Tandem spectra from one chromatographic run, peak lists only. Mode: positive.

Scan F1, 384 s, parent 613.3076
Dominant, 70-100%: 327.1698 | Minor, 10-30%: 611.2827,328.1721 | Trace, 0-10%: 613.3115,610.3964,598.4588,570.3697,546.7849,528.7681,465.2703,349.2136,325.1577,313.1487,299.1722,299.1418,288.3109,286.1631,270.8943,266.8277,266.1823,254.1397,241.1372,240.0930,233.0844,225.1346,225.1036,212.0258,166.0460

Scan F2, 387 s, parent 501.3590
Dominant, 70-100%: 501.3552 | Major, 30-70%: 498.3524 | Minor, 10-30%: 499.3410,459.2459,443.2574,314.2871,190.9666 | Trace, 0-10%: 499.3842,496.8346,476.2616,475.2200,383.2212,373.2534,361.3193,358.2735,343.1632,339.2188,313.2721,279.2190,271.9409,224.0575,186.1130,184.0667,164.0361,140.0670,104.1026,88.0411,85.0536

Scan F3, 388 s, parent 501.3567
Dominant, 70-100%: 501.3538 | Minor, 10-30%: 499.3366,498.3318,184.0740,104.1066 | Trace, 0-10%: 469.2565,459.2394,443.2724,393.2306,376.1869,357.9654,345.6985,329.1966,314.2828,313.2697,306.8894,293.1850,274.9183,265.1592,249.1088,234.9206,189.1112,186.0815,175.1006,167.0320,115.9567,88.0390,83.0893

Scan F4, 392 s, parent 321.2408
Dominant, 70-100%: 321.2368 | Minor, 10-30%: 165.0925 | Trace, 0-10%: 317.1854,311.2059,305.2484,288.1057,285.1377,279.2018,264.1382,248.0886,237.1116,199.1818,185.0465,163.1090,141.9573,136.9294

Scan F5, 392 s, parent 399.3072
Dominant, 70-100%: 399.3093,85.0279 | Minor, 10-30%: 397.2976,85.1039 | Trace, 0-10%: 397.3816,385.2193,383.7941,381.4541,381.3010,380.2866,377.0136,359.0336,357.1993,341.2675,317.7130,299.1124,283.2698,269.9403,233.2272,229.9185,199.1709,189.1703,164.8641,138.0633,124.9900,116.9613,93.0634,86.0853

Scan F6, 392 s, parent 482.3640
Dominant, 70-100%: 480.3441 | Major, 30-70%: 482.3596,341.3061,184.0714,124.9998,104.1058 | Minor, 10-30%: 339.2833,313.2779,240.1044,105.1090 | Trace, 0-10%: 480.2722,465.3851,463.2232,429.3319,419.2911,342.3058,310.3298,308.2985,233.1682,219.1368,209.1980,207.0803,206.1095,162.1104,132.0198,126.1000,97.1078,86.0965

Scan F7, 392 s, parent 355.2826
Dominant, 70-100%: 355.2831 | Minor, 10-30%: 353.2663,338.3435,334.1108,239.0729,159.1209,116.0350 | Trace, 0-10%: 353.3752,350.9481,346.7291,339.3554,332.3043,331.3013,323.2681,314.9979,314.2252,283.2870,232.0138,205.0658,203.0161,187.1343,185.1383,169.1045,163.1475,148.0913,147.1013,119.0834,109.0944

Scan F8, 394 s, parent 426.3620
Dominant, 70-100%: 426.3599 | Minor, 10-30%: 85.0273 | Trace, 0-10%: 424.4716,424.3452,424.3049,418.2738,379.6749,373.2724,373.2322,368.3042,361.1151,358.1624,342.2373,330.2309,328.3181,243.2851,226.8735,214.1152,208.0581,187.1165,180.1095,165.0934,163.0750,162.9290,136.9306,128.1169,118.0955,85.1008

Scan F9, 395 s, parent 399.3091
Dominant, 70-100%: 399.3127,85.0286 | Minor, 10-30%: 341.2706,310.2765,166.9999,159.0809 | Trace, 0-10%: 382.1233,379.3174,360.2106,342.2725,317.2044,281.2601,257.2391,239.2405,225.0733,190.0362,184.0247,179.0139,177.0914,175.1137,161.9716,153.0047,147.0810,144.1033,141.9933,139.1011,96.0882,85.1044

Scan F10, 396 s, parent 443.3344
Dominant, 70-100%: 443.3322 | Minor, 10-30%: 165.0898 | Trace, 0-10%: 441.2979,441.2074,433.2236,424.3221,417.2526,409.2036,399.2352,382.3403,362.1415,352.9397,326.9938,300.2579,279.2307,276.9336,243.9041,229.0565,229.0292,206.1243,197.1321,190.1429,187.1077,175.1367,173.0217,164.9312,137.0948,135.1144

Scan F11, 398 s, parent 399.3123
Dominant, 70-100%: 399.3109 | Minor, 10-30%: 310.2721,85.0272 | Trace, 0-10%: 397.0862,382.0999,354.2072,337.1038,321.1035,314.9485,311.2830,296.3343,292.0854,282.2192,268.2964,266.9222,251.7341,209.0374,199.0159,185.0584,162.1305,157.0971,133.0577,128.1058,123.0404,119.0828,99.1179,88.0422,86.0309

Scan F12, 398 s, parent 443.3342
Dominant, 70-100%: 443.3367 | Trace, 0-10%: 441.3563,441.3284,441.2400,440.6963,440.4150,404.3585,403.2154,401.1793,389.3468,364.1619,353.9790,322.9135,321.1581,315.1061,275.2698,254.1327,191.1048,189.1649,184.9735,165.0876,156.0762,151.0117,128.0609,123.0514,112.9877,99.0925,85.0343

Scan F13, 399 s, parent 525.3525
Dominant, 70-100%: 525.3540 | Minor, 10-30%: 523.3599,341.3087,260.0513,184.0746 | Trace, 0-10%: 522.3555,514.3547,509.3556,508.3011,506.2950,505.0443,478.2160,404.8768,402.2239,391.2609,363.0187,353.3089,342.2973,327.1967,275.2185,215.1486,186.1212,157.1045,147.1153,138.0564,119.0864,101.0927,97.9946

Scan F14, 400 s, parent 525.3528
Dominant, 70-100%: 525.3517 | Minor, 10-30%: 523.3605,522.3587,341.3073,184.0742,106.0508,88.0400 | Trace, 0-10%: 523.2963,522.8495,510.3937,509.4076,509.3087,493.2762,483.2024,464.3101,421.2697,354.3031,353.3040,340.2897,339.2832,327.2065,289.0056,215.1524,185.9895,173.0225,130.1026,117.0891,83.0906

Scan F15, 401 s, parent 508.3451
Dominant, 70-100%: 142.0276 | Major, 30-70%: 369.3528,184.0755 | Minor, 10-30%: 506.3681,505.3580,492.3471,339.2894,327.2047,119.0863,104.1061 | Trace, 0-10%: 506.8159,506.1556,462.7724,444.2408,390.2821,338.3017,325.2927,319.0492,217.1001,215.1777,215.0882,197.0153,133.0863,127.0788,124.9959,89.0585,86.0940,81.0678

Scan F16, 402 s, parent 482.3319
Dominant, 70-100%: 341.3106,184.0744,104.1077 | Major, 30-70%: 480.3525,124.9985 | Minor, 10-30%: 479.3942,464.2954,381.2876,379.2173,342.3103,342.2355,339.2919,313.2706,311.1306,310.3140,304.2537,299.2602,297.2459,285.1818,283.1773,280.1301,182.0329,166.0818,162.1110,152.8470,133.0816,123.0423,86.0996

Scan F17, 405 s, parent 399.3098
Dominant, 70-100%: 399.3080 | Trace, 0-10%: 397.2584,397.0872,396.1978,385.1352,380.1663,341.1733,339.2466,317.1982,314.2486,311.2773,299.1614,287.1060,284.1170,281.0908,267.1365,262.1046,229.0853,180.9688,175.9927,174.0762,171.0222,144.1068,134.0472,131.9943,123.1094,88.0404,85.0263

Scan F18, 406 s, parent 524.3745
Dominant, 70-100%: 184.0729 | Minor, 10-30%: 524.3777,185.0745 | Trace, 0-10%: 521.2749,508.3112,508.1578,490.3098,421.2815,403.2895,363.1077,354.3090,353.3025,341.3061,340.9965,175.1390,167.9804,165.0877,142.0228,133.0848,125.0000,106.0471,88.0392,86.0971

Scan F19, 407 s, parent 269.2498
Dominant, 70-100%: 246.0704,179.0401,165.0820,137.0604,109.1003,86.0994 | Major, 30-70%: 214.1032,211.2013,209.0885,81.0695

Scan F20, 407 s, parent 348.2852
Dominant, 70-100%: 348.2884 | Trace, 0-10%: 346.3412,346.2143,345.8138,333.1724,331.1948,306.0969,303.1786,297.6964,287.0780,270.8841,260.9213,258.0447,227.1985,203.0426,186.1066,181.0878,115.0745,97.0150,80.9466

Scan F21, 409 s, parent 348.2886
Dominant, 70-100%: 348.2865 | Minor, 10-30%: 303.1890 | Trace, 0-10%: 326.2045,311.0897,304.1906,303.2278,291.1112,285.1712,268.1637,266.1298,265.0791,255.1646,246.0565,231.0465,225.0570,206.0670,173.0936,166.1654,121.0683,110.1054,101.0587,95.0224

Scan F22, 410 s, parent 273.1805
Dominant, 70-100%: 273.1781 | Trace, 0-10%: 260.1555,254.2528,252.2419,248.2310,213.1044,206.8938,162.1163,97.1011,95.0858

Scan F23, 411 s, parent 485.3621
Dominant, 70-100%: 485.3579 | Minor, 10-30%: 483.3653,482.3411,342.3107,341.3046,104.1095 | Trace, 0-10%: 482.2971,465.3147,444.2589,427.1649,424.3049,423.2505,421.2657,355.3296,313.2716,303.1859,299.2522,199.0458,184.0712,175.1490,165.1619,162.1107,140.0728,130.0688,125.0773,124.9994,86.0850,81.0705

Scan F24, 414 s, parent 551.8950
Dominant, 70-100%: 291.2220,155.0080 | Major, 30-70%: 549.2871,543.2832,535.3105,534.3242,533.3074,509.0233,504.0121,456.2776,407.2901,382.0106,373.3083,370.3301,337.6607,333.2612,304.0391,302.2095,184.0757,175.1328,159.1170,145.8530,124.9391,120.0811,116.0510,103.0763,99.0769,83.0900

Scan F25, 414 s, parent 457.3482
Dominant, 70-100%: 457.3493 | Minor, 10-30%: 162.1091 | Trace, 0-10%: 455.3181,454.3832,454.2878,439.3159,424.1897,417.2339,415.2186,358.1806,351.2223,337.1671,318.1440,314.2896,299.3743,283.2784,268.3049,246.1685,211.2060,204.1860,193.0112,175.9629,168.0412,167.1664,137.0938,121.1009,107.0888,87.0312

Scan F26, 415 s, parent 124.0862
Dominant, 70-100%: 124.0874 | Trace, 0-10%: 115.9601,95.0512

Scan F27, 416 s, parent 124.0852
Dominant, 70-100%: 124.0866 | Trace, 0-10%: 98.9415

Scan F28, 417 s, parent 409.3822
Dominant, 70-100%: 409.3786 | Major, 30-70%: 145.1319 | Minor, 10-30%: 399.8492,128.1043 | Trace, 0-10%: 407.3611,407.2606,407.2043,400.8079,391.3574,384.8474,368.3717,367.3617,360.0870,353.2982,351.3512,350.3368,345.1480,254.1741,222.1304,220.0377,209.1460,167.1375,160.1531,148.0558,140.9577,99.0791,86.0996,83.0842

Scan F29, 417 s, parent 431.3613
Dominant, 70-100%: 431.3642 | Minor, 10-30%: 85.0295 | Trace, 0-10%: 429.3745,428.3978,428.3675,419.7490,402.2798,401.9886,369.2915,369.2555,341.3086,325.9669,321.1960,311.2986,306.1599,301.1463,275.1711,272.1068,255.0928,245.1231,236.1452,226.9476,219.1012,189.0263,156.9982,156.0793,135.1229,109.0641

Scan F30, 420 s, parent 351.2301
Dominant, 70-100%: 351.2278 | Minor, 10-30%: 349.2045,291.1223 | Trace, 0-10%: 331.3101,329.2838,328.1773,327.1647,309.9593,293.1457,237.0976,184.0747,174.9965,156.9854,153.0261,137.0583,131.0913,119.0893,75.0214

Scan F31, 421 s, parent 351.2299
Dominant, 70-100%: 351.2309 | Trace, 0-10%: 349.2812,349.1732,349.0273,333.1105,331.3146,331.2159,323.9291,323.2931,315.0270,309.0165,290.0635,264.2415,259.0937,247.1736,229.1408,221.1575,212.8777,207.1332,203.0627,170.0691,161.1346,155.1040,142.9379,133.0965,130.0673,84.0816,79.0567

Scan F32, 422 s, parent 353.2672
Dominant, 70-100%: 353.2679 | Major, 30-70%: 351.2305 | Trace, 0-10%: 351.1711,339.3497,338.3472,332.3024,331.3056,328.0113,310.3210,307.1148,291.1277,268.2675,266.2764,265.1942,256.2639,254.2009,247.2056,221.0788,169.1029,159.1094,151.0986,125.0886,125.0675,113.0235,93.0362,90.9788,90.0566,85.0988

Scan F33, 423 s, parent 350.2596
Dominant, 70-100%: 350.2581 | Major, 30-70%: 331.2167,313.2727 | Minor, 10-30%: 348.1005,347.9563,331.2748,318.2200,311.1315,306.2298,254.2110,251.2357,241.0722,239.2449,191.0745,175.1518,153.0049,123.0904,119.0782,107.0839

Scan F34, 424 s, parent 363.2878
Dominant, 70-100%: 363.2892 | Minor, 10-30%: 323.9716,317.1941,299.1773,152.1060 | Trace, 0-10%: 361.1611,353.2151,348.2560,344.1883,339.2253,321.3308,318.2069,297.9767,272.8791,252.1519,220.8686,214.9974,207.1763,206.9928,168.0654,166.0691,163.0385,156.0831,118.0350,75.0454

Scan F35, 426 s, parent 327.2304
Dominant, 70-100%: 327.2333 | Trace, 0-10%: 325.1638,325.1220,321.1934,318.2137,309.2851,251.1213,237.1050,213.1307,203.0777,190.0580,187.1509,183.1157,169.1657,167.0454,137.0549,135.1120,123.0597,123.0418,109.1011,87.9777

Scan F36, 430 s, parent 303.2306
Dominant, 70-100%: 303.2283 | Minor, 10-30%: 221.1502,79.0554 | Trace, 0-10%: 267.2131,259.2132,226.2236,180.0976,178.0813,177.0874,176.0827,165.1639,121.1004,119.0821,118.0753,115.0407,104.1080,95.0905

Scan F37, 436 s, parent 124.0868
Dominant, 70-100%: 124.0872 | Minor, 10-30%: 83.0599

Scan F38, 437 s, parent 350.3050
Dominant, 70-100%: 350.3014 | Trace, 0-10%: 344.2174,343.1640,339.3837,325.1999,303.2873,295.1398,290.1701,254.1495,208.0260,204.0834,196.9550,195.1005,137.0148,133.0967,90.9765

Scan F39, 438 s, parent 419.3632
Dominant, 70-100%: 419.3595 | Minor, 10-30%: 155.0159 | Trace, 0-10%: 417.2574,417.0981,404.1765,403.4085,401.3838,377.3249,357.2386,344.1363,329.1924,328.8695,293.2422,281.2902,222.1141,216.9220,164.0786,145.1326,135.1189,120.0886,95.0864

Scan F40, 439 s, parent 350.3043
Dominant, 70-100%: 350.3015 | Trace, 0-10%: 331.2934,321.2239,297.0881,255.0958,209.1415,198.0380

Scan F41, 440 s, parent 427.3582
Dominant, 70-100%: 427.3627,165.0899 | Major, 30-70%: 85.0269 | Minor, 10-30%: 369.2942,205.1189,111.1185 | Trace, 0-10%: 425.2549,409.2996,401.6573,371.3081,371.1647,311.2367,305.2529,240.0327,226.9508,221.2368,216.1242,203.0542,191.0898,185.1932,161.1144,149.0967,138.0672,137.0975,123.0843,95.0828,90.0541,75.0451

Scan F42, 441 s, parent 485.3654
Dominant, 70-100%: 485.3612 | Minor, 10-30%: 483.4026,482.3997,342.3083 | Trace, 0-10%: 483.3250,483.2812,482.4522,468.3961,453.2073,449.2694,422.9836,422.2763,387.0911,385.2362,339.2759,334.1809,313.2825,308.1255,299.2552,224.0957,195.0968,191.9941,162.1095,137.1329,107.8629,88.0378,86.0930,80.9519

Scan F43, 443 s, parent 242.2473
Dominant, 70-100%: 242.2499 | Minor, 10-30%: 199.1557,84.0833 | Trace, 0-10%: 201.1536,182.9678,170.0905,168.0859,161.1309,133.9900,130.9719,123.1130,97.0994

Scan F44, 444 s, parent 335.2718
Dominant, 70-100%: 335.2690 | Major, 30-70%: 93.0542,75.0462 | Minor, 10-30%: 333.1244,318.2493,317.2956,316.3054,306.9006,300.2035,233.1629,214.1416,205.1507,204.1346,198.1885,196.1418,188.1347,186.1251,112.9911,86.1056 | Trace, 0-10%: 333.2061,318.3090,313.2106,304.2094,275.2690,223.1504,183.2065,156.1825,148.9981

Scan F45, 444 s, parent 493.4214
Dominant, 70-100%: 335.2711 | Major, 30-70%: 336.7859,336.2820 | Minor, 10-30%: 476.3656,373.2635,337.2779,335.7773,334.2534,334.2266,205.1469,204.1444,186.1222,184.0735,149.0099,140.0685,132.0133,130.0407 | Trace, 0-10%: 490.2201,367.2607,338.3352,335.1118,334.7625,221.2043,185.1326,179.0670,174.0263,104.1047,86.0849

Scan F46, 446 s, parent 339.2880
Dominant, 70-100%: 339.2866 | Major, 30-70%: 337.1072 | Minor, 10-30%: 337.2710 | Trace, 0-10%: 337.2066,336.7946,335.3258,324.0184,321.3158,321.2106,320.1440,303.2999,251.0289,195.1715,191.1670,167.1388,149.1343,137.1338,125.0840,123.1076,121.0982,85.0979,76.0394

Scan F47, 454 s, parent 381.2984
Dominant, 70-100%: 381.2969 | Minor, 10-30%: 357.1982,339.1799 | Trace, 0-10%: 379.3276,363.1934,361.1635,358.1896,356.2075,340.1911,338.3487,321.1517,262.8763,261.2670,254.2257,241.0918,227.2030,203.0322,191.0110,189.0065,183.0174,176.9850,167.0426,133.9971,130.9998,119.0822,113.0576,111.1251,80.9458

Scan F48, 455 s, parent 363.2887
Dominant, 70-100%: 363.2881 | Trace, 0-10%: 361.2557,361.1615,361.1041,333.3241,329.2868,319.9240,293.1168,292.0621,279.1039,270.9499,268.9883,263.1242,261.2547,251.1379,239.0186,230.1766,229.0583,213.1051,184.8875,175.0975,173.0748,168.9807,161.0064,120.0151,85.1042,85.0630,83.0875

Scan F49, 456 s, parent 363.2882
Dominant, 70-100%: 363.2875 | Trace, 0-10%: 361.3599,361.1985,357.2013,347.2979,340.2297,339.2138,325.1511,322.1332,284.2130,280.1016,253.0177,249.1170,247.2448,236.0876,233.0781,218.1482,195.9461,185.1384,158.9657,156.0782,153.0930,148.0060,142.9812,131.0681,120.9820,113.9363,86.0256

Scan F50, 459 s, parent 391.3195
Dominant, 70-100%: 391.3212,389.3045 | Minor, 10-30%: 149.1381,144.1090 | Trace, 0-10%: 389.2405,357.2610,357.1187,353.2831,337.1938,321.2803,315.2210,293.1274,282.1280,249.1561,211.1062,184.0747,85.0253

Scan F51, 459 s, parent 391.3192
Dominant, 70-100%: 391.3220 | Major, 30-70%: 389.3056 | Trace, 0-10%: 389.3916,389.2635,389.2070,368.3376,368.1980,338.2315,332.1232,305.2399,303.0800,197.1240,187.0718,184.0579,179.1613,179.0965,171.0569,165.0150,111.0424

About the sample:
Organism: Homo sapiens
Acquired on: impact
Sample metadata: extract: ethanol-water (9:1); material: feces; clinical group: healthy; method: C18 reverse phase, ESI positive, Maxis Impact HD; time: day 0
Project: Malawi Legume Study
